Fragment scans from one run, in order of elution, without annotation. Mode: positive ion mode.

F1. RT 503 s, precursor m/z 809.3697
x: [184.0721, 337.1019, 338.1029, 495.2537, 496.2573, 497.2627]
intensity: [6, 11, 5, 100, 22, 6]

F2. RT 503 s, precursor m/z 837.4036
x: [251.1745, 317.2462, 320.1757, 365.1334, 367.1568, 369.2893, 439.1987, 495.2540, 496.2585, 497.2597, 523.2834, 527.2811, 638.5174, 834.5402, 835.4908, 835.5619]
intensity: [2, 2, 2, 41, 3, 3, 3, 100, 31, 4, 3, 4, 2, 3, 2, 2]

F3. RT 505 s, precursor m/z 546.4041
x: [113.1401, 134.0726, 137.0578, 139.1106, 149.0192, 162.0485, 165.0924, 166.1069, 179.0334, 193.0461, 195.0998, 221.0377, 233.0744, 237.0048, 239.0580, 241.1893, 245.0678, 249.1082, 263.1784, 267.0073, 267.0852, 275.2093, 289.1816, 289.2576, 295.1093, 298.0542, 312.2709, 335.9561, 337.1026, 338.1002, 339.0993, 371.7608, 509.2717, 526.3917, 527.4751, 546.4023]
intensity: [6, 7, 5, 6, 6, 5, 10, 5, 8, 5, 8, 9, 16, 5, 7, 5, 5, 10, 6, 7, 5, 5, 5, 5, 5, 5, 5, 5, 39, 12, 7, 5, 5, 5, 6, 100]

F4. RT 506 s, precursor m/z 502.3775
x: [89.0437, 133.0823, 191.1436, 245.1940, 307.2660, 315.1755, 339.2214, 374.8745, 424.8055, 487.3354, 499.2739, 499.3562, 500.2727, 502.3782]
intensity: [2, 2, 2, 1, 1, 3, 2, 2, 1, 2, 2, 2, 2, 100]

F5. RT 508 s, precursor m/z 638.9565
x: [89.0590, 101.0861, 109.1010, 115.0762, 117.0897, 118.1042, 164.9212, 166.0904, 175.1325, 186.1226, 221.1462, 225.1199, 233.1764, 255.1583, 270.2788, 277.1743, 291.2111, 292.2225, 309.1627, 325.1973, 326.1985, 337.1036, 338.1069, 349.2578, 365.1374, 389.2537, 407.2906, 416.3315, 479.3659, 570.3865, 577.0266, 630.9462, 635.4758, 636.4740, 637.3002, 637.3662]
intensity: [4, 5, 4, 5, 21, 5, 4, 4, 26, 8, 5, 4, 19, 6, 5, 5, 7, 6, 5, 66, 15, 100, 12, 9, 8, 14, 12, 7, 4, 5, 5, 4, 5, 6, 8, 5]

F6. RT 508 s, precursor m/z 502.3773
x: [93.0705, 105.0685, 109.0262, 121.0684, 151.0078, 163.1168, 165.0129, 167.0325, 169.0426, 181.0152, 185.1361, 185.1574, 188.0633, 191.1069, 194.1580, 199.0907, 203.1427, 206.0883, 207.0488, 210.1170, 215.0650, 223.0933, 240.9963, 241.0207, 261.1131, 262.2195, 276.0446, 283.2580, 293.1532, 295.2483, 337.1611, 343.2048, 356.2848, 408.3331, 485.3541, 502.3774]
intensity: [8, 10, 6, 7, 6, 8, 9, 7, 7, 7, 6, 7, 6, 7, 6, 10, 14, 8, 6, 7, 9, 11, 9, 7, 7, 7, 7, 9, 10, 6, 7, 8, 6, 7, 13, 100]

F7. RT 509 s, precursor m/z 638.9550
x: [102.0982, 117.0930, 141.0901, 149.1030, 175.1320, 176.1347, 177.1109, 186.1209, 201.1202, 233.1721, 244.1714, 251.1915, 263.1544, 273.1930, 291.2164, 313.1938, 325.1953, 325.2692, 326.2010, 337.1028, 338.1031, 365.1391, 371.2428, 389.2509, 395.3639, 407.3060, 411.3738, 447.2943, 453.3379, 495.1785, 506.3360, 564.3735, 630.4426, 636.4205, 636.4849, 637.3210]
intensity: [4, 19, 4, 5, 36, 6, 6, 7, 4, 15, 5, 4, 4, 7, 9, 5, 100, 7, 12, 94, 18, 5, 4, 8, 5, 6, 6, 16, 7, 6, 5, 5, 5, 5, 5, 6]

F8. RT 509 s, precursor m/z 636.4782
x: [115.0756, 117.0891, 157.1210, 159.1406, 175.1314, 193.1441, 198.0838, 201.1268, 215.1293, 215.1508, 217.1278, 233.1723, 234.1857, 255.1499, 282.2865, 289.1740, 295.1471, 295.2619, 309.2293, 325.1968, 326.1988, 331.2297, 337.1037, 338.1067, 339.2427, 349.2541, 351.2466, 365.1411, 389.2519, 429.2936, 507.3329, 621.4175, 633.3436, 633.4451, 634.4236, 634.4657]
intensity: [6, 39, 13, 11, 41, 6, 6, 6, 7, 8, 7, 18, 9, 6, 6, 6, 6, 9, 6, 49, 11, 7, 100, 19, 6, 9, 6, 7, 9, 8, 9, 7, 6, 26, 8, 7]

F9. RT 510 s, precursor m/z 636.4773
x: [115.0736, 117.0906, 157.1244, 175.0237, 175.1313, 177.1200, 215.1425, 216.1635, 233.1725, 234.1825, 249.1099, 291.2193, 292.2188, 295.2227, 295.2605, 325.1960, 331.2085, 337.1012, 338.1032, 349.2554, 367.2689, 376.2915, 389.2567, 425.3169, 447.2920, 449.1861, 505.3326, 563.3699, 564.3821, 621.4154, 633.3351, 633.4039, 633.4545, 634.3554, 634.4685, 636.4766]
intensity: [20, 63, 9, 8, 82, 11, 13, 12, 100, 11, 9, 25, 14, 11, 15, 96, 21, 93, 14, 18, 18, 10, 10, 13, 25, 10, 13, 11, 10, 10, 20, 12, 21, 9, 17, 9]

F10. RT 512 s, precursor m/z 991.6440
x: [228.1351, 335.2544, 337.1049, 366.1354, 378.2070, 391.3376, 410.3466, 413.3224, 414.3261, 416.4618, 425.2986, 449.1884, 480.3026, 481.2732, 497.2667, 498.4576, 523.2662, 529.2631, 579.3230, 580.3314, 601.3124, 602.3162, 603.3075, 649.4917, 979.0865, 987.4594, 989.6559]
intensity: [2, 2, 3, 2, 2, 5, 2, 100, 35, 2, 2, 4, 3, 3, 2, 3, 3, 2, 7, 3, 42, 4, 4, 2, 2, 2, 2]

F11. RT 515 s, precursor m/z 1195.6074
x: [601.3076, 602.3124, 617.2830, 618.2850, 619.2845]
intensity: [16, 6, 100, 34, 12]

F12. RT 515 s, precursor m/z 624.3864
x: [91.0524, 157.1195, 162.9755, 164.9117, 167.0754, 167.1408, 177.1109, 180.9907, 187.1326, 198.9992, 216.9822, 217.0145, 219.0058, 234.9967, 237.0494, 244.9825, 245.9406, 262.9954, 263.9998, 265.0069, 281.0144, 294.1211, 311.1447, 319.0569, 320.0586, 323.2499, 375.1196, 378.1295, 387.2474, 393.1303, 401.2297, 411.3651, 413.3613, 421.1971, 449.1902, 622.0254]
intensity: [6, 5, 12, 6, 5, 5, 6, 49, 7, 15, 6, 5, 6, 10, 14, 6, 5, 100, 11, 9, 8, 7, 8, 28, 8, 5, 6, 5, 5, 9, 5, 14, 6, 9, 12, 9]

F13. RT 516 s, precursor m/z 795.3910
x: [184.0730, 217.1015, 218.1035, 337.1029, 338.1080, 477.2778, 481.2725, 481.3365, 482.2784, 483.2933, 601.3011, 602.3059]
intensity: [8, 3, 2, 31, 6, 2, 100, 6, 25, 3, 4, 2]

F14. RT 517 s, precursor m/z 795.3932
x: [164.9243, 166.0923, 184.0706, 189.1110, 195.1323, 218.1380, 225.1412, 227.1312, 243.2044, 263.1582, 275.2046, 277.2113, 291.2407, 321.3243, 337.1009, 338.1068, 340.1150, 365.1365, 424.2475, 450.3594, 454.3572, 479.2638, 480.2616, 481.2716, 482.2795, 483.2925, 511.2856, 518.3201, 569.9015, 571.3904, 601.3062, 613.5113, 637.9263, 640.4356, 725.5646, 793.5412]
intensity: [3, 3, 4, 3, 3, 3, 3, 3, 3, 3, 4, 3, 3, 3, 60, 12, 3, 2, 3, 3, 3, 17, 3, 100, 19, 3, 2, 3, 3, 2, 8, 4, 3, 3, 3, 5]

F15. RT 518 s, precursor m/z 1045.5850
x: [115.0737, 133.0893, 138.1086, 166.1335, 175.1293, 187.1163, 233.0744, 233.1758, 265.1436, 290.2157, 311.2243, 327.1319, 333.1960, 445.2284, 463.3293, 479.2649, 500.7866, 528.7551, 555.0704, 575.2907, 575.5260, 601.3077, 602.3148, 603.3171, 611.7908, 613.4218, 614.4011, 617.2939, 619.3210, 633.7989, 662.6168, 711.5509, 760.3688, 1032.9602, 1041.5148, 1043.6443]
intensity: [8, 4, 4, 6, 6, 4, 4, 4, 4, 4, 5, 4, 4, 5, 4, 5, 4, 4, 5, 5, 4, 100, 58, 13, 5, 5, 5, 7, 4, 4, 4, 4, 4, 4, 6, 5]

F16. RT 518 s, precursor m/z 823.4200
x: [133.0856, 151.0979, 159.1192, 161.0877, 177.1048, 184.0731, 211.0988, 233.0762, 245.1292, 309.2781, 328.1295, 337.1106, 360.6543, 365.1359, 366.1411, 385.0348, 395.0146, 402.6967, 415.2056, 423.2031, 438.3105, 475.3069, 479.2567, 480.2578, 481.2738, 481.3625, 482.2890, 492.2338, 509.2840, 523.3008, 525.4050, 727.5907, 819.5184, 821.4442, 821.5174, 821.6529]
intensity: [6, 6, 5, 6, 5, 25, 6, 8, 7, 7, 6, 6, 7, 100, 22, 5, 6, 6, 6, 7, 5, 6, 51, 21, 56, 5, 17, 6, 6, 6, 5, 6, 6, 7, 7, 10]

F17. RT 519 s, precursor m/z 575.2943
x: [109.0303, 152.9932, 162.9784, 175.0277, 177.0276, 180.9887, 188.9968, 195.1002, 199.0055, 216.9874, 219.0006, 221.0465, 233.0741, 234.9993, 237.0502, 244.9838, 247.0721, 254.0789, 261.1095, 262.1110, 262.9937, 275.0724, 281.0110, 297.0209, 315.0291, 319.0571, 337.1023, 365.1389, 365.1892, 366.1496, 375.1189, 383.2038, 393.1254, 573.3945, 573.4389, 575.2967]
intensity: [4, 6, 13, 4, 4, 46, 7, 4, 4, 9, 14, 4, 5, 43, 11, 17, 4, 3, 20, 5, 100, 4, 10, 6, 4, 13, 23, 11, 4, 8, 4, 19, 5, 4, 4, 15]

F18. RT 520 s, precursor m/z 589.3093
x: [115.0823, 121.1017, 129.0850, 143.0329, 171.0294, 177.0260, 187.1114, 189.0381, 191.0426, 219.0638, 233.0856, 245.1033, 251.1405, 268.0876, 291.0495, 293.0990, 295.1531, 309.0692, 311.0720, 314.2751, 317.1697, 323.1444, 362.2411, 370.2008, 379.2068, 380.2088, 389.2144, 397.2183, 398.2185, 411.3670, 477.1772, 533.2424, 534.2573, 547.3223, 587.3898, 589.3110]
intensity: [7, 12, 5, 18, 5, 5, 6, 34, 5, 5, 6, 5, 6, 5, 5, 5, 5, 10, 13, 5, 8, 17, 6, 7, 56, 8, 5, 61, 5, 11, 6, 20, 6, 8, 7, 100]

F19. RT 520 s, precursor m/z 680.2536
x: [243.1003, 309.2741, 337.1034, 338.1080, 365.1334, 366.1396]
intensity: [3, 2, 27, 10, 100, 14]

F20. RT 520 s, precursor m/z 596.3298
x: [93.0716, 99.0043, 152.9954, 155.0686, 162.9797, 180.9895, 196.9829, 199.0011, 216.9895, 219.0055, 220.0058, 234.9989, 237.0515, 244.9837, 253.0400, 255.0605, 262.9940, 263.9979, 264.9991, 281.0011, 291.0602, 293.1160, 297.0002, 319.0548, 320.0651, 347.1233, 375.1152, 376.1264, 393.1302, 409.1233, 449.1937, 450.1915, 505.2674, 523.2681, 574.3759, 579.3404]
intensity: [2, 5, 6, 4, 5, 64, 3, 8, 6, 5, 3, 30, 19, 16, 2, 3, 100, 17, 3, 5, 5, 6, 3, 24, 2, 3, 8, 2, 11, 3, 14, 3, 5, 3, 3, 3]

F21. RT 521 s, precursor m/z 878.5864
x: [133.0844, 151.1128, 165.1320, 220.1770, 258.1950, 263.1738, 270.1353, 282.2805, 288.1977, 289.1782, 293.2093, 309.2856, 310.2863, 311.2924, 318.2929, 327.8537, 337.0951, 338.1033, 357.2286, 365.2357, 377.1599, 409.2239, 429.3413, 479.2926, 481.2892, 521.2643, 551.3079, 565.3322, 567.3442, 601.3156, 612.4288, 617.3142, 635.1712, 809.1587, 875.5697, 878.5916]
intensity: [19, 15, 15, 13, 17, 15, 18, 14, 13, 14, 12, 15, 14, 13, 15, 18, 23, 12, 13, 12, 12, 14, 15, 13, 12, 13, 13, 17, 16, 18, 14, 12, 14, 14, 13, 100]

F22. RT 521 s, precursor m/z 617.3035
x: [123.0038, 167.0667, 175.0827, 177.0255, 179.0680, 180.9861, 195.0602, 251.1191, 259.0340, 269.1343, 270.1321, 275.0283, 277.0457, 287.0983, 293.0616, 315.0963, 316.1009, 331.0927, 333.1046, 351.1397, 389.1697, 390.1735, 405.1664, 413.1025, 431.1064, 487.1701, 488.1740, 515.2415, 516.2401, 543.2318, 544.2302, 561.2405, 562.2532, 614.4234, 615.4181, 617.3056]
intensity: [3, 9, 2, 6, 18, 3, 4, 3, 17, 54, 4, 11, 2, 3, 2, 46, 6, 14, 7, 5, 16, 2, 2, 2, 5, 8, 3, 8, 2, 12, 3, 15, 3, 2, 4, 100]

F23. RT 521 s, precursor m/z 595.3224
x: [89.0192, 99.0084, 152.9949, 155.0713, 162.9799, 173.0803, 180.9894, 199.0012, 217.0164, 219.0092, 229.1382, 235.0000, 237.0520, 244.9820, 245.9901, 255.0611, 262.9948, 263.9998, 281.0095, 293.1127, 311.1240, 319.0576, 335.0532, 337.0727, 353.0663, 375.1194, 376.1121, 393.1269, 409.1184, 449.1966, 465.1682, 505.2566, 506.2473, 537.2574, 574.4108, 579.3277]
intensity: [6, 19, 10, 5, 6, 4, 96, 29, 3, 8, 4, 21, 22, 13, 4, 5, 100, 7, 6, 5, 3, 16, 4, 5, 3, 7, 3, 10, 7, 11, 3, 4, 3, 3, 3, 5]

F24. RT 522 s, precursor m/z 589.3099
x: [101.0617, 105.0703, 116.0448, 123.0902, 143.0287, 147.0535, 153.0175, 163.0556, 171.0258, 181.0611, 189.0401, 199.0978, 209.0550, 210.0597, 210.1471, 227.0905, 233.0874, 245.1032, 265.1207, 277.1759, 283.2635, 296.2350, 309.0603, 310.0637, 311.0769, 321.1764, 323.1441, 379.2057, 380.2092, 397.2163, 397.3243, 399.2223, 411.3710, 477.2576, 573.2902, 589.3074]
intensity: [8, 8, 9, 8, 19, 8, 8, 8, 27, 10, 11, 9, 30, 13, 10, 11, 10, 24, 20, 8, 10, 8, 31, 13, 13, 8, 28, 33, 10, 68, 9, 9, 10, 8, 9, 100]

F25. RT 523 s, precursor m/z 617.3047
x: [167.0666, 177.0278, 179.0672, 180.0729, 195.0600, 197.0781, 259.0331, 261.0379, 269.1345, 270.1397, 275.0288, 277.0464, 287.0986, 315.0957, 316.0963, 317.1050, 317.1678, 331.0914, 332.0958, 333.1080, 349.1007, 351.1401, 352.1388, 389.1676, 390.1723, 431.1037, 459.1722, 487.1656, 515.2351, 543.2343, 544.2428, 561.2434, 562.2527, 614.4257, 615.4258, 617.3033]
intensity: [7, 9, 14, 3, 6, 4, 25, 3, 45, 7, 12, 3, 3, 41, 6, 3, 4, 11, 3, 7, 2, 5, 2, 26, 3, 4, 4, 7, 9, 10, 2, 17, 2, 3, 3, 100]

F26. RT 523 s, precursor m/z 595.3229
x: [89.0241, 99.0084, 106.9913, 117.0183, 127.1145, 133.0830, 152.9942, 155.0708, 156.0751, 162.9784, 165.1615, 180.9889, 181.9935, 182.9960, 193.1951, 195.0297, 195.1438, 199.0010, 219.0023, 222.1152, 235.0037, 237.0505, 244.9806, 253.0399, 262.9962, 263.9988, 275.0832, 311.1281, 319.0539, 353.0620, 375.1250, 409.1209, 421.2064, 449.2044, 465.1892, 593.3541]
intensity: [8, 11, 3, 3, 3, 3, 14, 10, 4, 18, 3, 100, 6, 3, 3, 3, 3, 21, 6, 4, 11, 11, 5, 3, 50, 4, 4, 3, 18, 8, 4, 6, 3, 3, 3, 3]

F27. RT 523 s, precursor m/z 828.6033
x: [133.0866, 177.1120, 184.0729, 265.1608, 291.2638, 309.2774, 310.2805, 311.2897, 335.2966, 353.3071, 487.2977, 617.3151, 811.5883, 828.6055]
intensity: [8, 7, 5, 2, 2, 100, 21, 2, 3, 3, 3, 2, 4, 11]

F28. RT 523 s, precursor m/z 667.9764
x: [117.0913, 157.1023, 158.1286, 159.1338, 175.1320, 176.1320, 186.1233, 233.1748, 234.1755, 244.1672, 255.1481, 261.1439, 283.2618, 291.2133, 313.2025, 320.2317, 325.2001, 331.2062, 337.1014, 349.2724, 353.0732, 365.1353, 366.1371, 389.2455, 407.3073, 429.2916, 447.2861, 448.2949, 465.3444, 505.3285, 545.3652, 563.3693, 653.4791, 665.4134, 665.4670, 666.4745]
intensity: [83, 12, 13, 12, 100, 16, 12, 51, 39, 13, 11, 12, 50, 21, 13, 12, 38, 12, 35, 20, 16, 55, 17, 16, 30, 12, 19, 12, 14, 12, 12, 18, 15, 13, 20, 14]

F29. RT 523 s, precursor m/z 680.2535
x: [243.0968, 337.1028, 338.1021, 365.1349, 365.1893, 366.1388, 367.1446, 677.4434]
intensity: [3, 63, 10, 100, 3, 30, 4, 2]

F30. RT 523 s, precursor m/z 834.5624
x: [184.0743, 213.1323, 216.1118, 235.1417, 244.1214, 263.2453, 290.1949, 309.2731, 311.2854, 333.3072, 337.1077, 361.2290, 365.0973, 365.1354, 366.1251, 393.2171, 399.3524, 437.3464, 469.3186, 495.3503, 521.2697, 522.3029, 523.2717, 559.0979, 575.5944, 582.4386, 584.5029, 587.3427, 621.3968, 632.5552, 679.4655, 831.4705, 832.4219, 832.5807, 832.9825, 834.5615]
intensity: [12, 8, 9, 13, 8, 11, 9, 10, 12, 8, 8, 8, 8, 10, 10, 8, 9, 8, 7, 7, 11, 10, 9, 9, 7, 8, 11, 9, 7, 9, 8, 12, 7, 8, 9, 100]

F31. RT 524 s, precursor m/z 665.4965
x: [99.0800, 117.0903, 138.1082, 149.0611, 157.1249, 166.1278, 173.0975, 173.1171, 175.1312, 195.1530, 205.1221, 219.1249, 233.1745, 239.1347, 273.1937, 291.2162, 325.1956, 331.2036, 337.0961, 349.2579, 365.1367, 366.1455, 389.2569, 390.2515, 391.2593, 407.2994, 425.3150, 447.2893, 465.3492, 483.3703, 503.3174, 505.3354, 563.3769, 621.4194, 628.5978, 663.4481]
intensity: [13, 82, 11, 12, 17, 9, 9, 19, 100, 9, 14, 12, 87, 9, 13, 14, 35, 16, 13, 20, 29, 14, 32, 13, 9, 11, 11, 25, 10, 9, 13, 22, 11, 20, 9, 27]

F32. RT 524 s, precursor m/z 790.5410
x: [86.0968, 133.0648, 134.1169, 143.0388, 173.0893, 184.0737, 185.0789, 223.2134, 256.1629, 262.2452, 269.1906, 291.1952, 309.2782, 310.2781, 337.1066, 338.1020, 365.1445, 449.3018, 473.3023, 475.3175, 484.1506, 539.3915, 545.3747, 551.3206, 592.4828, 603.5228, 605.5452, 606.5563, 607.5585, 610.4874, 771.5690, 786.5940, 787.5867, 788.4892, 788.6119, 790.5357]
intensity: [6, 3, 3, 3, 5, 85, 6, 4, 4, 3, 3, 5, 8, 11, 11, 4, 6, 4, 5, 5, 4, 4, 4, 29, 4, 4, 20, 5, 6, 4, 5, 3, 7, 3, 12, 100]

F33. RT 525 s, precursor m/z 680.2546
x: [337.1038, 338.1092, 365.1335, 366.1396, 367.1391, 677.4418]
intensity: [40, 10, 100, 18, 4, 3]

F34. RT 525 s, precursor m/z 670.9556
x: [99.0812, 101.0963, 117.0919, 133.0850, 139.0770, 157.1258, 158.1264, 175.1337, 177.1174, 186.1267, 233.1772, 234.1759, 259.1284, 279.2517, 283.2649, 291.2161, 313.1963, 325.1965, 339.0350, 365.1348, 366.1329, 371.2322, 371.3394, 372.2460, 387.2322, 389.2522, 390.2646, 447.2946, 465.3492, 503.3272, 505.3360, 563.3759, 615.4138, 621.4155, 669.4279, 670.9546]
intensity: [17, 14, 51, 11, 10, 11, 11, 59, 9, 12, 38, 16, 9, 9, 25, 20, 21, 29, 10, 16, 11, 16, 10, 10, 11, 18, 10, 18, 10, 11, 47, 15, 10, 23, 10, 100]

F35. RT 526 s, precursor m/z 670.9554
x: [99.0799, 115.0780, 117.0923, 157.1244, 175.1336, 177.1160, 186.1238, 215.1409, 233.1739, 273.1893, 283.2578, 291.2101, 311.2560, 313.1967, 325.1939, 331.2540, 360.2412, 365.1342, 371.2389, 387.2341, 389.2530, 390.2570, 429.2845, 447.2956, 448.2917, 505.3276, 506.3306, 545.3745, 551.3155, 563.3746, 564.3846, 621.4161, 655.4396, 659.4703, 669.3470, 670.9552]
intensity: [6, 9, 29, 11, 31, 6, 23, 7, 29, 6, 8, 8, 12, 7, 11, 6, 6, 17, 13, 9, 19, 6, 7, 20, 7, 16, 8, 6, 5, 29, 14, 11, 7, 6, 8, 100]

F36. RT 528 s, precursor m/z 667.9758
x: [99.0826, 115.0761, 117.0910, 157.1023, 157.1192, 158.1243, 159.1365, 175.1305, 186.1203, 198.1175, 204.1538, 215.1608, 233.1736, 234.1788, 251.1795, 283.2637, 291.2156, 292.2222, 309.2811, 313.1960, 325.1972, 331.2089, 349.2582, 365.1338, 366.1326, 389.2581, 390.2531, 408.3087, 447.2876, 448.2871, 505.3326, 563.3726, 564.3728, 598.4427, 619.4004, 621.4201]
intensity: [19, 30, 80, 12, 12, 17, 13, 100, 39, 12, 21, 20, 49, 23, 15, 17, 44, 13, 27, 17, 29, 33, 31, 45, 22, 24, 13, 15, 46, 13, 40, 46, 18, 12, 14, 24]

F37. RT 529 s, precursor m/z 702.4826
x: [184.0731, 185.0745, 309.2770, 310.2806, 311.2858, 337.2751, 339.2867, 349.0565, 364.2586, 365.1274, 367.0628, 481.3482, 679.4478, 700.4567, 702.4818]
intensity: [100, 5, 3, 2, 4, 3, 4, 2, 4, 2, 3, 3, 3, 3, 79]

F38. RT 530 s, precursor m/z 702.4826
x: [117.0872, 124.9989, 163.0727, 175.1311, 184.0726, 184.1121, 185.0766, 186.0777, 197.1559, 310.2769, 331.0325, 337.2748, 339.2836, 349.0516, 365.1332, 367.0587, 496.8261, 505.3171, 554.8771, 562.3647, 699.4358, 699.4966, 700.4666, 702.4796]
intensity: [5, 3, 5, 3, 100, 2, 4, 3, 2, 3, 3, 4, 4, 2, 2, 3, 3, 2, 2, 2, 2, 2, 2, 49]

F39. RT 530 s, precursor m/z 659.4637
x: [117.0920, 175.1315, 233.0754, 447.2946, 589.3494, 657.4514, 659.4589]
intensity: [3, 3, 2, 3, 3, 100, 13]

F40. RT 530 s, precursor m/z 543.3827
x: [117.0909, 123.0933, 151.0765, 165.0543, 177.0537, 179.0719, 185.1317, 187.0549, 190.1061, 191.1424, 195.0638, 204.1866, 205.0501, 207.0694, 223.0561, 231.1667, 241.0666, 246.2267, 249.1849, 251.0532, 261.1036, 269.0623, 269.2289, 297.0959, 309.1597, 325.1263, 335.2166, 361.0291, 362.6731, 381.1879, 428.1398, 516.4020, 526.3796, 527.3959, 541.3389, 543.3808]
intensity: [10, 10, 16, 8, 20, 24, 9, 7, 8, 8, 30, 8, 20, 12, 76, 10, 8, 9, 9, 100, 8, 22, 7, 9, 9, 21, 7, 9, 9, 7, 10, 8, 8, 8, 12, 87]

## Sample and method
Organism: Homo sapiens
MS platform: maXis
Study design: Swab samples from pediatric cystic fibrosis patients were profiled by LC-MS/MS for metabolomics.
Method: maXis LC-MS/MS
Clinical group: pediatric cystic fibrosis
Data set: Pediatric CF samples
